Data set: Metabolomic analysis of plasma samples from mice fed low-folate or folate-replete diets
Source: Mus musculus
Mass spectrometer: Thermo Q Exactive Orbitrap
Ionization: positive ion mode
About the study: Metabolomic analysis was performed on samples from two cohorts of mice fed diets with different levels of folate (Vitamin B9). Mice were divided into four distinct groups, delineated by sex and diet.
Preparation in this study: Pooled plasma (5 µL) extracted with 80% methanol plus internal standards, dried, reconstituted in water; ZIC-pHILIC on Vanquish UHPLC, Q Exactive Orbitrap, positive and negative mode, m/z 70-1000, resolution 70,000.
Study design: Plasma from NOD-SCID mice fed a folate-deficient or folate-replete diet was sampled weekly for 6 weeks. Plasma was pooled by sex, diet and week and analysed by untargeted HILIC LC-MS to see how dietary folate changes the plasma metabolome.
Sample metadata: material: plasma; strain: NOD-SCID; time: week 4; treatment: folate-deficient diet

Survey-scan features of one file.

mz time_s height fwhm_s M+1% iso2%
112.087 543 9.5e5 104 - -
968.472 543 9.3e5 20 - -
872.992 543 7.0e5 5 - -
329.005 543 2.4e5 14 - -
318.129 544 9.1e5 14 - -
114.055 544 4.6e5 12 - -
374.092 544 4.5e5 9 - -
212.104 544 4.0e5 10 - -
988.700 544 3.8e5 8 - -
202.180 544 3.7e5 25 - -
158.084 544 2.9e5 15 - -
318.166 544 2.7e5 10 - -
968.364 545 4.9e5 7 - -
252.078 545 4.9e5 7 - -
781.553 545 4.8e5 17 - -
327.141 545 4.3e5 9 - -
385.003 545 4.2e5 19 - -
518.115 545 2.5e5 10 - -
873.135 546 6.0e5 13 - -
457.171 546 4.6e5 7 - -
87.399 546 4.3e5 16 - -
172.116 546 3.1e5 27 - -
641.353 546 3.1e5 10 - -
785.650 546 2.7e5 13 - -
927.462 546 2.6e5 12 - -
365.206 546 2.3e5 16 - -
156.072 547 6.4e5 9 - -
221.063 547 4.3e5 12 - -
704.577 547 4.0e5 16 - -
772.583 547 3.5e5 35 - -
811.665 547 3.3e5 29 - -
601.193 547 2.2e5 10 - -
469.079 548 9.4e5 14 - -
495.075 548 8.8e5 13 - -
247.129 548 8.7e5 9 - -
383.115 548 6.7e5 13 - -
323.000 548 6.3e5 13 - -
219.027 548 5.7e5 9 - -
186.106 548 5.0e5 12 - -
873.565 548 4.4e5 14 - -
